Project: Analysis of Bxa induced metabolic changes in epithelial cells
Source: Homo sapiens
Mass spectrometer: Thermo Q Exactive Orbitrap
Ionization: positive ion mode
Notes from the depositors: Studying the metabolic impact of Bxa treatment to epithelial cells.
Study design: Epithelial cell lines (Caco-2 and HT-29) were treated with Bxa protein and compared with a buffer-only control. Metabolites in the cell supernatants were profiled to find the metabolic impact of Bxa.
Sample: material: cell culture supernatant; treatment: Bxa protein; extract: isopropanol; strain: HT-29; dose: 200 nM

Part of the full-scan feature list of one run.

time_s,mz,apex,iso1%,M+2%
119,330.301,2.6e5,-,-
120,713.068,1.1e6,-,-
120,338.051,6.2e5,-,-
120,717.062,5.1e5,-,-
120,285.047,4.9e5,-,-
120,287.044,3.0e5,-,-
120,179.041,2.7e5,-,-
121,715.065,9.0e5,8,-
121,709.073,4.9e5,-,-
122,711.071,9.6e5,-,-
123,288.290,2.8e5,-,-
123,316.321,2.2e5,19,-
124,180.102,3.3e5,-,-
130,196.170,2.4e5,-,-
133,196.170,2.3e5,-,-
135,438.379,2.3e5,22,3
135,228.196,1.7e6,15,-
136,226.180,6.0e5,14,-
136,244.191,5.6e5,14,-
136,369.080,3.6e5,23,5
136,528.181,2.3e5,27,5
136,355.064,6.1e6,21,4
136,377.046,2.4e5,17,-
138,180.066,3.8e5,10,-
139,105.033,2.3e5,-,-
145,76.039,6.0e5,-,-
145,180.102,1.0e6,11,1
146,194.081,4.7e6,11,1
146,400.233,2.3e5,20,4
153,160.043,3.2e5,7,-
153,335.106,5.3e5,-,-
155,267.098,6.5e5,13,-
168,318.136,2.4e6,-,-
170,319.139,3.1e5,-,-
170,202.107,2.3e5,-,-
172,317.139,6.0e5,-,-
172,246.114,4.1e5,-,-
172,221.121,1.4e6,-,-
174,220.118,1.6e7,10,1
174,202.107,3.4e5,8,-
191,86.060,3.1e5,-,-
191,198.185,3.1e5,-,-
194,114.091,2.2e6,-,-
199,114.091,2.8e6,7,-
200,114.091,2.7e6,-,-
205,308.132,3.9e5,9,-
208,114.091,1.2e6,-,-
210,123.055,2.1e6,-,-
211,123.055,5.8e6,0,-
212,251.078,2.9e5,12,-
213,123.055,1.1e7,-,-
215,179.041,2.3e5,-,-
216,177.044,2.5e5,-,-
216,123.055,1.2e7,7,-
219,179.041,2.5e5,-,-
220,123.055,1.2e7,7,-
222,123.055,9.6e6,-,-
224,123.055,6.6e6,-,-
224,177.044,2.2e5,-,-
224,151.096,3.3e5,-,-
226,177.044,2.3e5,-,-
228,151.096,3.5e5,6,-
231,151.096,3.2e5,-,-
231,177.044,2.4e5,-,-
232,123.055,1.1e6,-,-
238,528.180,6.3e5,28,4
238,123.055,4.4e5,-,-
238,353.117,5.0e5,16,4
241,198.185,2.6e5,-,-
242,177.044,2.7e5,-,-
245,245.077,3.2e5,-,-
248,177.044,3.0e5,-,-
251,195.123,5.9e5,-,-
252,176.071,3.2e5,-,-
253,160.043,1.4e6,7,4
253,335.106,2.9e5,17,4
256,287.044,3.5e5,-,-
256,719.059,2.3e5,-,-
256,446.054,2.3e5,17,-
256,713.067,1.3e6,-,-
256,715.064,9.9e5,8,57
256,285.047,5.6e5,-,-
256,709.073,5.5e5,-,-
256,283.050,3.4e5,-,-
258,711.070,1.1e6,11,-
260,342.045,2.5e5,-,-
260,338.051,7.6e5,-,-
260,340.048,6.2e5,-,-
260,336.054,3.7e5,-,-
261,528.181,6.5e5,25,4
264,177.044,4.4e5,-,-
264,179.041,4.3e5,-,-
267,179.041,3.7e5,-,-
268,307.112,2.3e5,-,-
268,309.127,2.8e7,17,4
268,323.106,7.2e6,-,-
268,343.088,4.4e5,-,-
268,325.102,3.0e5,-,-
268,324.138,2.5e5,-,-
270,139.050,2.4e5,7,-
270,325.122,1.5e6,-,-
270,324.110,1.2e6,7,1
270,231.149,4.6e5,14,-
270,359.083,4.2e5,-,-
270,311.132,3.1e5,-,-
272,326.125,2.3e5,-,-
273,177.044,3.9e5,-,-
273,179.041,3.7e5,-,-
277,179.041,3.7e5,-,-
281,177.044,3.6e5,-,-
281,330.301,1.4e6,22,2
281,377.146,2.2e5,16,-
282,262.180,1.4e6,-,-
282,358.332,5.7e5,22,2
282,168.066,3.0e5,-,-
283,263.184,2.4e5,6,-
283,288.290,1.3e7,19,1
283,316.321,5.3e6,21,2
284,150.055,4.1e5,7,-
285,168.066,4.3e5,8,-
289,367.238,2.4e5,24,3
290,198.097,1.8e6,0,1
290,122.096,3.0e5,8,-
291,180.087,4.6e5,-,-
294,137.046,1.2e6,5,-
295,137.046,1.1e6,-,-
304,268.104,6.4e5,-,-
305,141.959,2.4e5,-,-
308,137.046,3.0e5,-,-
309,298.115,3.5e5,-,-
311,300.202,2.6e5,12,-
312,203.053,6.7e5,-,-
313,158.027,2.3e5,-,-
313,214.090,2.6e6,11,5
313,198.185,3.3e5,-,-
320,281.096,3.6e5,-,-
321,172.956,2.3e5,-,-
321,190.050,4.9e5,11,-
321,122.096,2.9e5,-,-
325,141.959,5.5e5,-,-
325,182.985,2.3e5,-,-
326,201.984,3.5e5,-,-
327,436.227,1.6e6,34,5
329,402.243,1.0e6,31,4
329,205.068,6.3e6,-,-
330,206.072,4.2e5,2,-
331,226.082,2.7e5,10,-
333,205.068,5.1e6,-,-
333,244.079,7.2e5,8,-
335,183.076,5.1e5,9,-
335,200.103,4.8e5,8,1
336,222.085,2.7e6,9,-
336,388.228,5.0e5,27,4
339,358.332,2.9e5,21,3
339,402.243,2.5e5,27,4
339,420.200,3.5e5,25,4
339,381.254,2.2e5,25,3
341,386.215,2.2e5,22,5
341,442.147,1.3e6,20,-
341,262.180,6.5e5,17,1
342,292.104,1.4e6,13,-
342,330.301,8.7e5,19,2
342,349.122,2.7e5,18,5
342,464.129,2.3e5,19,-
344,141.959,4.1e5,3,5
345,130.050,1.1e6,-,-
346,316.321,4.6e6,21,2
346,130.050,1.2e6,6,-
346,244.264,2.5e5,-,-
349,370.202,1.1e6,26,8
350,112.050,3.0e5,3,-
350,198.185,2.6e5,-,-
350,130.050,1.2e6,-,-
350,262.180,8.1e5,17,1
351,288.290,1.2e7,19,1
351,358.332,3.1e5,20,3
351,258.109,2.4e5,10,-
352,404.186,5.8e5,25,3
353,166.072,3.7e5,6,-
353,198.185,2.6e5,-,-
354,330.301,7.9e5,20,2
355,198.185,2.6e5,-,-
357,356.186,3.9e5,20,2
358,214.253,1.3e6,15,1
360,198.087,1.2e7,9,1
360,180.077,2.9e5,8,-
360,367.239,2.6e5,24,-
361,130.159,2.3e5,-,-
362,144.982,9.8e5,4,49
362,85.028,6.5e5,-,-
362,97.028,1.0e6,-,-
364,127.039,2.6e6,-,-
364,130.159,1.4e6,9,-
364,353.223,2.6e5,24,3
365,85.028,1.0e6,4,-
365,130.159,1.5e6,8,-
366,127.039,2.8e6,6,-
366,97.028,1.4e6,4,-
366,85.028,1.1e6,3,-
366,271.081,2.4e5,-,-
366,360.150,2.2e7,14,-
366,325.113,8.6e6,14,2
366,145.050,2.7e6,6,1
366,289.092,2.6e6,-,-
366,163.060,1.3e6,6,1
366,259.081,1.2e6,12,1
366,180.087,1.1e6,6,1
366,198.097,1.0e6,6,-
366,307.103,8.9e5,12,2
366,342.140,5.1e5,12,-
366,344.127,4.0e5,15,2
366,522.203,3.1e5,-,-
366,527.159,3.0e5,22,-
367,702.267,2.6e5,38,-
367,353.117,7.3e6,17,4
367,343.124,3.0e6,-,-
367,362.155,6.1e5,-,-
367,290.095,3.3e5,-,-
368,112.050,8.9e5,-,-
369,97.028,1.3e6,-,-
370,112.050,8.6e5,3,1
370,198.087,3.9e5,-,-
371,291.116,5.2e5,17,4
372,198.185,2.4e5,-,-
372,126.022,3.0e5,2,-
373,121.966,2.2e5,-,-
374,144.982,1.3e6,4,48
375,144.982,1.3e6,4,49
375,375.099,2.4e5,19,5
376,365.106,1.1e7,14,-
377,367.110,3.1e5,-,-
383,160.076,5.9e5,11,-
388,122.096,2.6e5,9,-
389,196.170,2.3e5,-,-
389,198.185,3.2e5,-,-
391,124.087,2.6e5,7,-
392,114.066,6.2e5,-,-
394,115.069,3.5e5,-,-
395,114.066,1.5e7,-,-
396,114.066,1.8e7,5,-
396,227.125,3.9e6,9,-
396,136.048,7.2e5,3,-
396,249.107,2.6e5,7,-
397,114.066,1.5e7,-,-
398,114.066,1.2e7,0,-
399,205.097,8.4e6,12,1
399,188.070,7.5e6,12,1
399,227.079,5.8e5,11,-
399,249.061,2.5e5,11,-
399,365.106,1.3e6,13,2
399,782.570,4.4e5,48,-
400,146.092,2.4e5,4,-
400,744.591,2.3e5,51,-
401,788.616,2.7e6,46,13
401,786.601,1.4e6,47,-
401,784.585,5.2e5,47,-
401,114.066,6.9e5,-,-
402,774.601,3.3e5,48,11
403,114.066,4.9e5,-,-
403,760.585,4.7e6,45,12
403,758.570,6.3e5,47,-
405,746.606,5.2e5,47,11
405,746.570,2.3e5,42,-
405,170.081,4.0e6,-,-
406,732.554,5.4e5,43,-
407,734.570,9.5e5,43,11
407,718.575,2.3e5,44,-
407,171.084,3.4e5,-,-
408,152.071,3.4e5,-,-
409,120.081,3.7e6,-,-
409,166.086,1.7e7,10,-
410,128.131,2.4e5,-,-
410,103.054,8.6e5,8,-
411,120.081,1.3e7,0,-
411,118.065,2.3e5,5,8
411,166.086,3.6e7,10,-
411,120.081,1.6e7,0,-
411,121.084,1.4e6,4,-
411,210.050,1.3e6,9,-
411,131.049,3.8e5,8,-
411,188.068,3.1e5,8,-
411,365.106,1.9e6,14,2
411,103.054,9.7e5,7,-
411,397.112,6.2e5,20,-
411,149.060,4.4e5,8,-
411,584.172,3.7e5,29,5
412,174.136,2.9e6,10,-
412,103.054,8.0e5,-,-
412,128.131,7.4e5,8,-
412,173.130,2.5e5,-,-
413,121.084,8.4e5,1,-
414,170.081,3.9e6,10,-
414,226.045,4.4e5,-,-
414,152.071,4.3e5,8,-
415,165.055,5.9e5,11,-
415,171.084,4.4e5,3,-
416,167.090,2.3e5,-,-
416,226.045,8.1e5,11,-
416,166.058,2.3e5,4,-
417,182.081,9.0e6,10,1
417,165.055,2.2e6,0,-
417,136.076,1.4e6,9,-
417,204.063,8.6e5,9,-
417,123.044,4.2e5,7,-
417,147.044,3.4e5,8,-
417,119.049,2.4e5,8,-
418,429.101,3.8e5,18,2
418,267.145,2.2e5,11,-
421,198.185,2.6e5,-,-
422,152.071,2.3e5,-,-
423,132.102,1.8e6,-,-
423,171.084,4.2e5,-,-
423,152.071,4.2e5,-,-
424,86.096,1.9e6,-,-
424,86.096,4.9e6,0,-
426,132.102,1.7e7,7,-
426,86.096,5.6e6,0,-
426,365.106,4.8e5,12,2
426,87.100,3.6e5,-,-
426,176.066,6.6e5,-,-
428,787.669,4.1e5,51,14
428,785.653,3.2e5,49,-
428,86.096,3.1e6,-,-
429,150.058,4.4e6,-,-
429,86.096,2.5e6,-,-
430,170.081,3.0e6,9,1
430,152.070,2.5e5,9,-
430,167.093,9.4e5,7,-
430,133.032,2.6e6,4,4
430,194.022,8.5e5,5,4
430,104.053,7.5e5,4,3
431,150.058,7.4e6,0,5
431,151.062,4.0e5,2,4
431,365.056,2.6e5,10,10
431,133.032,2.6e6,-,-
432,86.096,4.6e6,-,-
432,86.096,6.0e6,-,-
433,86.096,6.7e6,0,-
433,86.096,7.5e6,0,-
434,87.100,4.9e5,2,-
434,86.096,7.6e6,0,-
434,132.102,1.7e7,7,-
434,176.066,7.1e5,6,-
435,731.606,3.7e5,46,10
436,86.096,3.4e6,-,-
437,198.185,2.3e5,-,-
437,132.102,4.2e6,0,-
437,170.081,3.4e6,0,1
437,171.084,3.0e5,4,-
437,152.071,3.0e5,8,-
438,703.575,2.3e6,42,9
438,725.557,9.9e5,46,9
438,226.952,4.0e5,-,-
438,122.081,2.6e6,-,-
438,793.545,2.2e5,41,11
439,312.041,4.3e5,8,1
439,104.071,4.4e5,3,-
440,90.977,8.4e5,-,-
440,90.977,1.8e6,-,-
440,104.071,5.2e5,3,-
440,123.084,2.6e5,13,-
441,122.081,5.4e6,0,1
442,227.954,1.1e6,-,-
442,104.071,4.5e5,-,-
442,566.889,4.4e6,9,-
442,770.851,1.6e6,-,-
442,668.870,3.2e5,-,-
443,226.951,3.7e7,4,1
443,430.914,1.0e7,-,-
443,498.902,6.3e6,-,-
443,90.977,4.5e6,-,-
443,634.877,3.2e6,10,4
443,702.864,2.4e6,-,-
443,736.858,5.0e5,-,-
443,432.919,2.4e5,-,-
443,170.081,2.4e5,-,-
443,158.964,8.7e6,2,-
443,703.867,2.6e5,32,4
444,362.927,9.4e6,6,2
444,90.977,4.5e6,1,-
444,294.939,3.2e6,-,-
444,431.918,7.3e5,-,-
444,499.905,5.1e5,-,-
445,90.977,4.0e6,-,-
449,335.106,3.9e6,18,4
449,357.088,8.3e5,17,4
449,379.070,7.6e5,16,4
449,447.058,4.4e5,17,3
449,469.040,3.8e5,16,4
450,162.050,3.6e6,-,-
450,118.086,1.6e6,13,-
450,72.081,1.1e6,-,-
451,122.081,5.8e5,-,-
451,434.000,5.1e5,9,2
451,501.988,3.4e5,11,3
451,72.081,1.8e6,-,-
451,366.013,4.6e5,8,2
451,118.086,6.4e6,-,-
452,72.081,2.5e6,-,-
452,162.050,6.5e6,5,-
